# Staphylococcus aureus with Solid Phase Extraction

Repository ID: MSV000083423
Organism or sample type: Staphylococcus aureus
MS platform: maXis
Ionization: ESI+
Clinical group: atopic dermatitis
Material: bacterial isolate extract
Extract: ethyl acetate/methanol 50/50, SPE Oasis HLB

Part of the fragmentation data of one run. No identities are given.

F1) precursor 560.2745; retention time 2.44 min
86.092	16
172.094	11
208.099	13
243.934	16
245.113	100
253.043	15
279.105	20
316.173	13
342.194	20
345.046	17
365.104	12
392.195	16
394.890	7
418.850	13
424.465	12
451.697	9
459.151	12
473.236	13
509.265	14
516.189	8
523.234	14
560.277	49

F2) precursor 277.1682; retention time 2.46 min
84.044	27
86.094	31
102.051	33
126.047	17
129.066	19
130.047	100
132.054	15
136.062	26
147.076	13
169.120	22
183.153	33
184.152	16
193.135	17
205.095	15
211.114	20
211.144	99
212.148	25
213.159	35
217.104	13
226.110	21
227.104	64
229.134	14
233.142	16
244.133	91
245.134	26
255.072	14
264.210	21
268.170	20

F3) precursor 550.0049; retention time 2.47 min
147.070	4
169.131	8
183.148	7
211.144	12
244.128	100
247.934	3
253.134	3
279.123	4
285.092	3
295.116	3
298.181	4
313.207	4
314.158	4
319.046	3
321.924	6
348.964	4
360.174	4
375.833	4
396.960	4
415.153	3
505.243	6
527.002	5
545.931	3

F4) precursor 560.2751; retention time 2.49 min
86.099	18
141.102	10
157.128	11
169.104	18
170.101	14
217.145	19
245.116	77
246.113	23
246.133	25
254.165	15
262.112	10
283.077	10
291.090	17
313.199	12
368.095	8
377.039	8
392.115	12
393.189	10
395.175	15
413.018	10
447.179	15
467.208	13
473.175	4
499.010	8
545.971	11
560.272	100

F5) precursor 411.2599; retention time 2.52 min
98.089	12
113.071	21
169.131	100
170.140	35
181.086	16
187.109	27
191.085	24
197.127	33
211.143	16
215.079	8
215.132	53
241.153	30
284.145	25
296.864	15
298.175	36
349.159	22

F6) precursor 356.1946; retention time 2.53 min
187.103	15
231.114	8
295.093	8
322.192	23
342.120	28
345.145	18
356.189	100

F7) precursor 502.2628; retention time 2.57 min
103.059	24
121.078	22
129.099	55
130.043	10
186.136	14
188.077	21
191.077	15
217.117	17
219.079	24
222.129	21
225.076	15
240.133	16
257.128	8
263.135	15
265.100	21
265.919	20
266.122	27
268.099	22
273.003	20
278.150	21
314.179	13
327.057	17
359.197	12
387.194	33
388.206	15
463.108	20
484.154	6
502.261	100

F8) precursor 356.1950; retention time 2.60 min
164.104	16
189.123	19
198.841	5
271.087	12
271.134	11
285.998	17
314.178	14
331.113	10
356.190	100

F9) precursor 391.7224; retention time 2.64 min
126.054	18
130.046	15
147.074	19
155.116	19
165.067	19
165.140	15
183.114	18
193.135	16
200.137	100
228.117	18
228.139	27
229.132	19
231.094	14
248.115	16
258.108	15
281.196	15
308.198	14
309.210	15
312.177	19
318.126	19
325.191	18
328.105	14
329.080	25
331.143	15
333.237	14
345.253	19
364.204	16
370.066	15

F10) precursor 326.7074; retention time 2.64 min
123.116	24
136.933	17
138.048	4
147.078	17
148.076	15
169.137	26
175.007	12
183.125	15
183.147	13
185.150	3
185.169	27
197.123	30
210.166	8
211.134	10
213.159	34
224.129	17
244.126	100
245.133	16
245.748	5
248.230	20
260.193	12
267.112	28
268.271	15
282.199	5
285.280	28

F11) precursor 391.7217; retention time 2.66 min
103.052	14
126.048	18
130.045	16
147.054	12
147.082	14
149.028	14
155.113	16
167.039	19
170.044	34
183.077	19
183.127	15
183.150	35
193.129	13
200.136	100
201.132	36
228.132	27
230.112	18
241.075	15
248.120	26
257.145	19
267.138	12
268.169	19
272.132	11
307.075	11
308.191	19
325.181	15
339.183	24
389.251	12

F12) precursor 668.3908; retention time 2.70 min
167.108	10
183.152	23
211.146	14
229.151	14
230.104	13
245.106	11
248.092	8
248.116	11
251.217	11
258.097	14
285.017	10
298.895	13
312.192	10
331.097	13
356.178	14
363.192	11
378.224	10
394.290	13
401.181	11
456.219	11
510.308	10
529.305	10
553.943	12
555.256	10
555.321	49
556.310	24
630.255	11
668.382	100

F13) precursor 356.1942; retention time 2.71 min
97.925	5
116.065	11
181.020	11
237.092	16
241.106	8
271.142	32
278.186	11
321.127	12
344.217	5
356.192	100

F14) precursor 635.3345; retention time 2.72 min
117.069	19
183.145	11
211.145	18
217.116	43
244.126	16
296.159	12
309.982	15
314.170	100
315.172	18
339.221	20
391.236	13
417.178	12
419.219	37
427.262	15
427.762	14
440.203	18
459.164	13
488.266	8
510.829	9
523.958	18
579.103	11
600.236	16
617.304	11
619.332	15
620.186	5
635.341	27

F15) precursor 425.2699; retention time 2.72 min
116.053	8
169.136	9
171.144	6
183.147	14
184.147	15
197.121	12
211.146	27
212.143	6
213.179	11
215.096	10
215.139	35
216.145	6
241.152	7
244.160	6
251.123	7
305.117	6
310.163	14
310.212	17
312.187	3
313.186	4
335.032	9
345.070	13
356.203	6
389.217	6
395.196	6
425.271	100

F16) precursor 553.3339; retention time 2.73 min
167.082	6
183.101	7
183.146	13
184.101	10
184.146	7
203.098	5
212.100	20
213.108	6
229.152	19
230.153	14
244.130	6
245.110	11
258.075	6
267.115	8
279.135	6
307.168	6
308.182	5
309.144	5
310.165	9
319.087	5
325.184	15
326.191	9
343.172	6
377.227	5
393.135	5
454.936	5
527.507	7
553.339	100

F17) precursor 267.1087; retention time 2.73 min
224.101	100

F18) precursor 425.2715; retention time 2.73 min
76.879	17
101.070	11
169.110	17
169.129	14
183.143	13
191.077	10
197.126	8
211.142	54
213.131	16
214.150	8
215.125	11
217.136	8
239.077	10
267.117	11
294.969	10
310.056	10
310.213	50
367.065	7
397.124	7
403.052	9
407.221	6
419.949	9
425.268	100

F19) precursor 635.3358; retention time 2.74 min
214.091	23
235.131	42
250.160	18
296.164	9
298.872	22
314.174	100
315.176	38
325.125	20
330.141	16
339.218	14
350.080	9
355.130	13
359.164	20
365.178	5
366.147	16
368.204	17
373.216	13
416.154	17
419.231	14
420.221	17
474.174	7
554.272	21
587.325	16
633.392	20

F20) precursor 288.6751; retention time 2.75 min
110.071	69
116.048	17
116.070	89
117.072	22
122.039	10
138.062	20
178.134	33
211.156	18
223.117	12
223.155	51
251.147	100
252.150	14
253.099	4
266.018	15

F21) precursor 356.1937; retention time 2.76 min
213.112	7
214.122	5
230.044	8
244.125	7
271.141	25
272.151	6
335.041	11
335.972	9
356.190	100

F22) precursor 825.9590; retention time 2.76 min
239.071	6
245.884	9
247.946	8
263.901	9
283.070	8
299.937	10
313.898	8
351.914	7
359.940	9
362.179	7
376.887	7
399.095	8
431.949	10
449.858	8
469.912	14
478.219	10
511.022	9
535.141	7
556.277	7
561.923	9
577.284	12
581.944	13
636.291	7
664.999	7
693.936	8
696.940	9
822.396	7
825.966	100

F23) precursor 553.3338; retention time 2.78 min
115.959	58
133.968	100
184.104	27
195.074	31
197.078	33
210.122	22
210.926	12
212.102	78
229.147	74
239.144	64
244.788	54
262.050	31
264.124	23
266.106	25
299.165	33
307.013	41
307.177	49
309.140	40
325.186	46
326.188	40
343.202	40
377.226	37
440.240	70
442.011	28
442.260	32
483.494	34
484.774	39
532.332	28

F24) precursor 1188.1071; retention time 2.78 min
166.818	6
210.057	4
247.140	4
251.160	3
267.113	100
268.113	20
407.161	3
428.409	5
507.125	4
509.921	5
576.351	3
630.283	4
642.761	4
829.123	5
888.684	6
943.998	88
944.887	4
945.005	22
945.995	5
1058.018	6
1126.330	4

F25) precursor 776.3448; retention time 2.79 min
185.096	22
203.101	98
204.107	50
223.118	14
225.124	24
267.109	21
294.135	20
316.180	19
340.149	67
352.240	24
356.185	22
365.186	27
385.107	24
389.153	48
411.184	82
412.198	25
428.236	20
535.250	18
546.256	21
550.214	16
574.166	18
574.257	100
575.263	47
601.325	20
758.273	20
773.430	42
774.448	29
776.341	79

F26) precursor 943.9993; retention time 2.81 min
217.127	53
229.159	58
238.115	75
245.134	53
267.120	90
302.139	46
331.185	77
343.185	49
361.038	58
368.436	88
370.187	65
444.186	90
447.011	47
474.152	81
475.128	61
481.496	77
485.279	65
499.994	81
519.199	44
648.927	91
673.283	70
734.229	100
853.225	47
867.215	65
885.928	65
902.984	95
922.994	60
924.225	61

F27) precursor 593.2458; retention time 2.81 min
186.895	7
216.116	6
217.118	6
243.116	11
247.155	4
283.131	11
340.106	2
394.192	6
417.173	7
418.201	7
427.222	3
429.664	3
459.169	4
494.117	8
530.197	5
557.197	4
567.250	4
591.329	6
593.245	100

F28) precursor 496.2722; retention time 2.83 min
103.057	19
183.060	16
183.123	10
183.142	7
184.151	12
199.090	8
228.923	6
238.082	16
238.116	17
261.070	16
266.112	29
267.094	7
299.042	9
319.099	9
328.224	11
351.199	100
352.177	8
352.218	16
353.203	5
379.195	56
380.197	16
452.257	4
472.908	11
475.298	9
478.257	31
479.272	30
494.227	39
496.279	52

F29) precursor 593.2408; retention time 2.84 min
130.067	15
215.112	11
221.134	12
260.161	7
266.126	13
275.188	8
281.086	14
297.149	8
300.138	12
338.226	13
345.061	8
346.066	13
347.151	13
348.119	7
349.096	9
349.199	9
415.133	7
418.184	8
441.120	9
472.248	8
483.225	11
535.177	14
545.213	11
581.666	9
590.203	15
590.317	7
591.313	8
593.239	100

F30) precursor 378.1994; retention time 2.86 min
86.094	40
115.085	18
116.056	13
166.144	19
167.080	42
175.072	33
183.148	20
185.107	14
195.060	15
203.064	39
211.143	36
212.103	48
229.154	100
230.113	14
230.156	15
246.187	12
270.141	34
280.748	14
296.189	14
309.151	22
310.097	21
313.117	13
316.145	21
320.234	15
325.205	20
343.205	13
356.147	15
360.681	19
